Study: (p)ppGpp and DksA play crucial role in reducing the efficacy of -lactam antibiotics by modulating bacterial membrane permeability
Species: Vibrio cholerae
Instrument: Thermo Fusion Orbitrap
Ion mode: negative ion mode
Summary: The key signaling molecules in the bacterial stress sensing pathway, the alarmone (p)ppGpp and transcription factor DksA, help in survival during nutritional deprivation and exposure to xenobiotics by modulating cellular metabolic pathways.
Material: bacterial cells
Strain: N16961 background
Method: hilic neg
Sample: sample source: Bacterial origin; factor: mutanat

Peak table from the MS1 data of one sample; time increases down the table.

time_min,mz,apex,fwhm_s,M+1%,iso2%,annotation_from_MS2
5.58,129.019,6.3e4,12,-,-,
5.64,245.043,5.7e5,9,8,2,C6H14O8P-
5.64,114.056,1.7e5,12,6,-,
5.64,202.987,5.2e4,53,-,-,
5.67,217.003,2.4e5,50,7,-,
5.67,174.041,2.0e5,11,7,-,
5.70,127.001,1.1e5,61,4,-,
5.70,197.808,8.2e4,16,-,-,
5.79,142.975,3.4e5,139,-,-,
5.79,237.062,6.0e4,14,11,-,C8H13O8-
5.82,132.946,9.2e4,37,-,-,
5.88,157.994,6.4e4,59,-,-,
5.93,174.041,3.4e5,7,5,-,
5.93,147.030,2.0e5,9,-,-,
5.93,219.978,8.2e4,16,-,-,
5.93,159.077,6.9e4,5,-,-,C6H11N2O3-
5.93,129.019,6.8e4,9,-,-,
5.96,331.055,1.6e6,14,10,7,
5.96,369.011,4.1e5,12,13,17,
5.96,315.081,2.6e5,12,13,-,C10H16N2NaO8-
5.96,257.078,1.9e5,9,-,-,C10H13N2O6-
5.96,516.064,1.7e5,5,16,15,
5.96,554.020,1.5e5,5,17,24,
5.96,353.037,1.4e5,11,-,-,
5.96,184.002,1.3e5,16,-,-,
5.96,382.551,1.1e5,9,24,-,
5.96,132.868,7.9e4,7,-,-,
5.96,146.068,7.8e4,12,-,-,
5.96,259.130,7.4e4,9,-,-,C11H19N2O5-
5.96,538.046,7.0e4,5,-,-,
5.96,146.023,6.2e4,7,-,-,
5.96,308.992,5.5e4,7,-,-,
5.99,146.046,3.2e7,16,5,1,C5H8NO4-
5.99,133.014,1.4e7,12,4,1,C4H5O5-
5.99,128.035,3.6e6,16,5,1,
5.99,102.056,1.7e6,14,4,-,
5.99,115.004,1.6e6,12,4,1,
5.99,338.544,2.8e5,9,4,-,
5.99,245.114,1.4e5,14,12,-,
5.99,71.014,1.4e5,14,-,-,
5.99,678.096,1.3e5,9,26,-,
5.99,558.065,1.2e5,9,23,-,C15H22N5O14P2-
5.99,147.043,1.1e5,14,-,-,
5.99,306.077,8.0e4,12,-,-,
5.99,293.099,8.0e4,12,14,-,
5.99,264.073,7.9e4,11,14,-,
5.99,181.986,5.9e4,9,-,-,
5.99,339.046,5.6e4,7,22,-,
6.02,606.075,4.3e5,11,22,5,
6.02,354.000,5.8e4,12,-,-,
6.02,248.078,5.2e4,9,-,-,
6.05,88.040,3.3e5,10,3,-,
6.05,96.960,2.9e5,14,-,-,
6.05,132.030,1.8e5,14,9,-,C4H7NO4 [M-H]-
6.05,281.969,1.3e5,9,-,-,
6.08,565.048,1.4e5,9,16,-,Uridine diphosphate glucose; C15H24N2O17P2 [M-H]-
6.08,226.996,1.0e5,9,-,-,C5H8O8P-
6.08,257.007,1.0e5,12,-,-,
6.08,318.060,8.2e4,12,8,-,
6.08,213.017,7.7e4,11,-,-,
6.08,414.021,5.8e4,9,-,-,
6.08,344.040,5.3e4,7,-,-,
6.11,233.078,4.6e5,11,9,-,
6.11,488.162,4.2e5,7,18,-,
6.11,247.094,2.8e5,11,8,-,C9H15N2O6-
6.11,98.025,2.5e5,16,4,-,
6.11,316.044,1.2e5,14,9,-,C8H15NO10P-
6.11,244.023,1.2e5,18,6,7,C5H11NO8P-
6.11,281.979,7.5e4,18,-,-,
6.11,376.065,6.7e4,11,8,-,
6.11,88.988,5.4e4,25,-,-,
6.14,168.991,6.1e5,18,3,2,
6.14,118.051,1.4e5,12,7,-,C4H8NO3-
6.14,205.035,7.3e4,14,7,-,
6.14,362.603,6.3e4,9,31,-,
6.14,402.668,6.1e4,9,55,-,
6.14,217.083,5.8e4,12,-,-,
6.17,171.006,7.9e5,18,3,-,C3H8O6P-
6.17,595.664,5.6e5,9,45,-,
6.17,401.130,2.2e5,9,16,-,
6.17,275.089,1.6e5,9,11,-,C10H15N2O7-
6.17,346.056,1.6e5,16,9,-,C10H13N5O7P-
6.17,323.029,1.5e5,18,10,-,
6.17,160.061,1.3e5,12,7,-,
6.17,399.010,1.2e5,12,10,-,C8H17O14P2-
6.17,511.107,1.1e5,9,-,-,
6.17,341.005,7.8e4,9,-,-,
6.20,229.012,1.1e6,18,6,2,C5H10O8P-
6.20,524.626,1.6e5,7,39,-,
6.20,535.085,1.5e5,9,33,-,
6.20,318.512,9.2e4,9,-,-,
6.20,303.012,6.8e4,11,-,-,
6.20,313.044,6.5e4,14,-,-,
6.23,300.049,4.7e5,14,9,-,C8H15NO9P-
6.23,74.025,8.0e4,11,-,-,
6.23,134.894,7.0e4,51,-,-,
6.23,243.099,5.9e4,12,-,-,
6.26,138.980,1.6e5,12,-,-,
6.26,489.042,9.7e4,11,13,-,
6.26,332.955,7.0e4,18,-,-,
6.26,557.008,6.2e4,14,14,-,
6.29,145.062,4.2e5,9,6,-,C5H9N2O3-
6.29,199.001,8.1e4,14,-,-,C4H8O7P-
6.29,326.989,7.4e4,16,8,-,
6.29,322.045,7.1e4,12,-,-,
6.29,429.021,6.6e4,16,10,-,
6.32,191.020,9.0e5,23,7,1,Citric acid; C6H8O7 [M-H]-
6.32,154.975,3.1e5,16,3,-,
6.32,289.033,2.9e5,14,9,2,C7H14O10P-
6.32,338.989,2.9e5,27,6,3,C6H13O12P2-
6.32,187.109,1.7e5,9,-,-,
6.32,161.045,1.7e5,11,6,3,
6.32,377.086,1.5e5,11,11,31,C11H22O12P-
6.32,104.035,1.1e5,9,-,-,
6.32,415.005,6.7e4,11,9,-,
6.35,259.023,4.8e6,14,7,2,
6.35,357.000,6.7e5,11,8,3,C6H15O13P2-
6.35,78.959,3.4e5,21,-,-,
6.35,341.109,3.2e5,9,14,-,
6.35,519.052,2.5e5,12,11,5,
6.35,439.086,1.3e5,7,14,6,C12H24O15P-
6.35,394.955,1.3e5,16,8,8,
6.35,131.046,1.2e5,11,-,-,
6.35,111.009,8.2e4,23,-,-,
6.35,305.069,7.8e4,7,23,-,
6.35,601.139,7.5e4,9,25,-,
6.35,492.932,7.2e4,12,-,-,
6.35,611.145,7.1e4,9,18,-,
6.38,214.049,2.4e6,9,6,1,C5H13NO6P-
6.38,96.969,1.9e6,20,-,-,H2O4P-
6.38,194.947,2.7e5,16,-,-,
6.38,312.026,1.9e5,9,-,-,C5H16NO10P2-
6.38,176.936,1.2e5,12,-,-,
6.38,474.078,1.2e5,7,10,-,
6.38,349.982,5.7e4,9,-,-,
6.41,460.205,1.8e5,9,19,-,C18H30N5O9-
6.44,389.168,8.8e4,9,-,-,
6.44,289.116,6.0e4,11,-,-,
6.46,232.902,8.3e4,20,-,-,
6.46,330.880,7.2e4,23,-,-,
6.49,170.902,8.0e4,27,-,-,
6.52,154.062,1.7e5,25,7,-,C6H8N3O2-
6.58,108.902,6.7e4,35,-,-,
6.61,98.967,6.5e4,55,-,-,
6.70,563.183,2.7e5,9,25,7,
6.70,503.162,2.7e5,7,17,-,
6.70,539.139,9.3e4,9,20,32,
6.91,665.215,2.1e5,9,31,6,
6.91,189.088,1.4e5,9,7,-,C7H13N2O4-
6.91,116.972,6.4e4,34,-,-,
6.91,725.236,5.6e4,9,31,-,
6.97,155.002,8.3e4,44,-,-,
6.97,89.024,7.1e4,23,-,-,
7.09,252.893,5.9e4,12,-,-,
7.14,156.991,2.3e7,11,5,8,
7.14,142.975,2.8e6,11,3,7,
7.14,352.945,1.7e6,7,9,21,
7.14,254.968,1.2e6,7,6,15,
7.14,310.935,6.9e5,9,7,20,
7.14,450.922,5.8e5,7,11,26,
7.14,408.911,5.0e5,7,8,27,
7.14,338.929,3.6e5,7,8,21,
7.14,294.903,3.1e5,12,5,23,
7.14,506.888,2.6e5,7,12,33,
7.14,392.880,2.3e5,11,7,27,
7.14,240.952,1.8e5,7,-,-,
7.14,132.946,1.8e5,46,2,32,
7.14,436.906,1.6e5,7,-,-,
7.14,588.834,1.5e5,7,12,46,
7.14,548.899,1.5e5,7,13,36,
7.14,490.857,1.5e5,9,9,33,
7.14,296.919,1.2e5,9,-,-,
7.14,394.896,1.2e5,7,-,-,
7.14,686.811,1.2e5,7,-,-,
7.14,128.959,1.1e5,11,-,-,
7.14,492.873,7.8e4,7,-,-,
7.14,604.866,5.3e4,7,-,-,
7.14,378.865,5.3e4,9,-,-,
7.14,688.810,5.3e4,7,-,-,
7.14,646.876,5.3e4,7,-,-,
7.14,784.789,5.1e4,7,-,-,
7.17,158.970,8.4e4,14,-,-,
7.17,157.015,5.3e4,9,35,-,
7.20,336.971,2.0e5,7,-,-,
7.20,294.961,1.4e5,5,-,-,
7.20,434.948,6.6e4,7,-,-,
7.20,490.915,5.4e4,5,-,-,
7.23,238.994,3.1e5,7,-,-,
7.23,278.987,2.4e5,5,-,-,
7.26,360.990,1.9e5,7,-,-,
7.26,306.982,7.9e4,7,-,-,
7.26,426.961,7.1e4,5,-,-,
7.29,166.984,8.8e4,9,-,-,
7.29,179.038,6.1e4,9,-,-,
7.32,116.972,3.7e5,26,-,-,
7.32,331.000,3.1e5,16,7,-,
7.32,112.985,2.5e5,11,-,-,
7.32,248.997,1.9e5,18,-,-,
7.32,614.986,1.2e5,16,-,-,
7.32,450.980,6.8e4,19,-,-,
7.35,276.992,2.0e5,14,9,-,
7.35,140.996,1.9e5,14,-,-,
7.35,413.003,1.6e5,16,16,-,
7.35,141.038,1.5e5,16,-,-,
7.35,478.975,1.4e5,16,12,-,
7.35,440.998,1.3e5,14,17,-,
7.35,118.969,1.2e5,28,-,-,
7.35,140.998,8.1e4,16,-,-,
7.35,141.000,7.9e4,18,-,-,
7.35,647.972,6.7e4,11,-,-,
7.35,605.004,6.3e4,12,19,-,
7.35,594.990,5.6e4,11,42,-,
7.38,358.995,1.9e5,14,-,-,
7.38,560.978,1.9e5,16,15,-,
7.38,362.982,1.7e5,16,6,33,
7.38,280.979,1.5e5,16,-,-,
7.38,844.965,1.5e5,12,23,9,
7.38,750.981,1.4e5,9,-,-,
7.38,627.976,1.3e5,12,15,-,
7.38,140.572,1.3e5,14,-,-,
7.38,141.463,1.2e5,14,-,-,
7.38,762.961,1.2e5,14,18,19,
7.38,396.972,1.2e5,16,9,-,
7.38,696.990,1.1e5,14,-,-,
7.38,778.993,1.1e5,12,-,-,
7.38,444.985,1.1e5,14,-,-,
7.38,680.958,1.0e5,16,25,-,
7.38,791.983,9.1e4,9,-,-,
7.38,657.499,8.3e4,9,-,-,
7.38,586.975,8.2e4,14,27,-,
7.38,526.988,7.4e4,12,-,-,
7.38,860.996,7.2e4,12,-,-,
7.38,635.992,7.0e4,11,-,-,
7.38,282.976,5.2e4,16,-,-,
7.41,305.023,2.5e7,12,9,2,
7.41,387.026,1.9e7,12,11,2,
7.41,469.029,1.1e7,11,12,3,
7.41,127.001,7.6e6,18,3,1,
7.41,551.032,6.9e6,11,15,4,
7.41,633.035,3.7e6,11,17,4,
7.41,291.008,3.2e6,14,7,1,
7.41,373.011,2.9e6,12,9,2,
7.41,345.016,2.2e6,16,9,2,
7.41,715.039,2.1e6,11,19,6,
7.41,263.013,1.9e6,16,6,2,
7.41,455.014,1.6e6,12,11,3,
7.41,209.004,1.3e6,16,5,1,
7.41,427.019,1.2e6,14,11,2,
7.41,574.994,1.1e6,12,12,3,
7.41,537.017,1.1e6,12,15,4,
7.41,656.997,1.1e6,12,16,3,
7.41,492.991,8.9e5,14,12,3,
7.41,509.022,8.0e5,12,14,3,
7.41,739.000,8.0e5,11,18,5,
7.41,410.987,7.5e5,16,11,2,
7.41,797.042,7.2e5,11,23,6,
7.41,619.020,6.9e5,12,19,5,
7.41,821.004,5.9e5,11,24,6,
7.41,701.023,4.7e5,11,17,6,
7.41,903.007,4.0e5,11,25,7,
7.41,879.046,3.1e5,11,26,-,
7.41,591.025,2.5e5,12,19,-,
7.41,985.010,2.2e5,11,29,-,
7.41,697.998,2.1e5,11,48,-,
7.41,124.001,2.0e5,16,-,-,
7.41,642.981,1.9e5,12,16,-,
7.41,961.048,1.8e5,7,26,-,
7.41,709.979,1.6e5,11,-,-,
7.41,615.995,1.6e5,11,39,-,
7.41,783.027,1.5e5,11,18,-,
7.41,724.984,1.5e5,12,25,-,
7.41,495.006,1.5e5,14,13,-,
7.41,926.968,1.5e5,12,31,-,
7.41,140.997,1.3e5,16,-,-,
7.41,780.001,1.2e5,11,-,-,
7.41,668.978,1.2e5,12,21,-,
7.41,806.988,9.9e4,12,24,-,
7.41,888.991,9.4e4,11,-,-,
7.41,690.992,9.1e4,11,16,-,
7.41,523.001,9.0e4,12,-,-,
7.41,727.019,8.9e4,7,-,-,
7.41,608.989,8.9e4,12,-,-,
7.41,862.004,7.9e4,7,-,-,
7.41,832.985,7.8e4,9,61,-,
7.41,865.030,7.8e4,11,-,-,
7.41,533.993,7.7e4,9,-,-,
7.41,731.993,7.5e4,11,-,-,
7.41,772.994,7.1e4,9,-,-,
7.41,739.502,6.9e4,9,-,-,
7.41,545.973,6.8e4,14,23,-,
7.41,768.022,6.8e4,7,-,-,
7.41,710.481,6.7e4,7,-,-,
7.41,970.994,6.7e4,7,-,-,
7.41,873.986,6.5e4,9,-,-,
7.41,809.023,6.3e4,7,-,-,
7.41,649.989,6.2e4,11,51,-,
7.41,944.008,6.1e4,7,-,-,
7.41,850.024,5.8e4,7,-,-,
7.41,803.963,5.4e4,7,-,-,
7.41,686.018,5.1e4,7,-,-,
7.41,577.010,5.1e4,12,-,-,
7.44,141.017,9.8e7,16,4,1,
7.44,223.020,1.5e7,14,7,1,
7.44,181.009,4.3e5,19,5,-,
7.44,649.010,3.4e5,9,19,-,
7.44,731.013,2.0e5,7,23,-,
7.44,112.985,1.9e5,7,-,-,
7.44,127.996,6.5e4,16,-,-,
7.44,140.574,5.8e4,12,-,-,
7.44,918.980,5.5e4,7,-,-,
7.44,141.462,5.1e4,11,-,-,
7.47,403.000,6.3e5,9,11,8,
7.47,320.997,5.4e5,9,13,7,
7.47,485.003,5.3e5,11,15,6,
7.47,99.006,5.1e5,23,-,-,
7.47,567.006,4.5e5,11,17,-,
7.47,328.984,1.9e5,19,-,-,
7.47,141.036,1.4e5,18,-,-,
7.47,590.968,1.2e5,9,-,-,
7.47,672.971,1.1e5,11,27,-,
7.47,508.965,1.1e5,11,-,-,
7.47,388.984,9.4e4,18,-,-,
7.47,532.983,9.2e4,16,-,-,
7.47,552.991,8.2e4,16,56,-,
7.47,634.994,7.9e4,7,-,-,
7.47,470.987,7.7e4,11,-,-,
7.47,754.974,7.7e4,14,-,-,
7.47,524.996,7.7e4,9,-,-,
7.47,836.977,7.3e4,7,-,-,
7.50,246.981,2.1e5,21,-,-,
7.50,442.993,1.3e5,11,-,-,
7.50,278.987,1.2e5,9,-,-,
7.50,426.962,7.3e4,9,-,-,
7.56,262.955,8.5e4,14,-,-,
7.64,125.043,5.8e4,11,-,-,
7.70,156.991,1.3e6,679,5,-,
7.79,133.014,7.6e4,71,-,-,C4H5O5-
7.79,132.946,6.6e4,9,-,-,
8.03,158.989,1.0e5,678,-,-,
8.26,142.975,1.2e5,676,-,-,
8.41,98.967,5.2e4,57,-,-,
8.44,121.029,6.5e4,151,-,-,
8.53,145.098,1.9e5,12,8,-,
8.59,96.970,1.9e5,676,-,-,H2O4P-
8.62,89.024,5.4e4,18,-,-,
8.65,122.025,9.2e4,678,-,-,
8.77,89.024,5.3e4,7,-,-,
8.77,108.902,5.2e4,62,-,-,
8.91,108.902,5.1e4,18,-,-,
8.94,133.014,5.2e4,16,-,-,C4H5O5-
9.06,127.001,5.1e4,18,-,-,
9.18,89.024,5.7e4,23,-,-,
9.39,89.024,5.7e4,30,-,-,
9.39,98.967,5.3e4,50,-,-,
9.92,98.967,5.6e4,28,-,-,
10.01,89.024,5.8e4,39,-,-,
10.27,121.029,6.6e4,154,-,-,
10.42,116.972,5.9e4,7,-,-,
10.45,98.967,5.3e4,71,-,-,
10.89,116.972,5.6e4,37,-,-,
10.92,89.024,6.1e4,39,-,-,
11.25,116.972,6.1e4,14,-,-,
11.66,116.972,5.6e4,41,-,-,
11.72,98.967,5.1e4,75,-,-,
11.90,157.994,5.5e4,540,-,-,
12.81,89.024,6.4e4,184,-,-,
13.02,116.972,5.7e4,52,-,-,
13.08,294.903,5.3e4,736,-,-,
13.50,101.024,6.1e4,356,-,-,
14.20,116.972,5.5e4,62,-,-,
14.23,217.003,1.2e5,642,-,-,
14.56,101.024,6.3e4,99,-,-,
14.64,116.972,5.1e4,48,-,-,
14.97,98.967,5.1e4,55,-,-,
16.56,75.009,5.1e4,122,-,-,
16.73,98.967,5.2e4,26,-,-,
16.88,89.024,6.7e4,242,-,-,
17.12,116.972,5.1e4,74,-,-,
17.35,75.009,5.6e4,27,-,-,
17.65,75.009,5.2e4,40,-,-,
18.58,75.009,5.5e4,39,-,-,
18.64,89.024,6.5e4,39,-,-,
18.70,98.967,5.3e4,41,-,-,
18.73,227.005,8.8e4,644,-,-,
18.73,101.024,6.4e4,203,-,-,
18.82,96.970,1.5e5,202,-,-,
18.85,98.967,5.3e4,13,-,-,
18.91,111.020,1.3e5,78,-,-,
18.91,101.024,7.0e4,21,6,-,
19.12,122.025,8.9e4,82,-,-,
19.15,89.024,6.7e4,60,-,-,
19.38,297.153,2.5e5,9,15,4,C16H25O3S-
19.44,311.169,8.6e5,9,19,4,C17H27O3S-
19.47,325.184,7.8e5,9,18,4,
19.47,339.200,2.0e5,9,22,4,
19.47,279.233,9.8e4,11,18,-,
19.50,255.233,1.0e6,12,17,1,C16H31O2-
19.50,281.249,1.8e5,12,22,-,
19.53,283.264,9.7e5,12,20,2,
19.53,166.984,1.6e5,625,-,-,
19.59,227.005,1.0e5,82,6,-,
20.18,98.967,5.7e4,53,-,-,
20.24,132.946,1.5e5,883,3,-,
20.24,114.980,5.1e4,64,-,-,
20.27,134.894,7.7e4,105,-,-,
20.30,360.312,5.3e4,9,21,-,
20.48,98.967,5.3e4,112,-,-,
21.10,101.061,6.1e4,89,-,-,
21.36,135.921,5.8e4,50,-,-,
21.54,135.921,6.0e4,14,-,-,
22.04,197.808,8.9e4,67,-,-,
22.10,195.811,6.8e4,62,-,-,
22.25,135.921,6.0e4,27,-,-,
22.40,128.959,6.6e4,21,-,-,
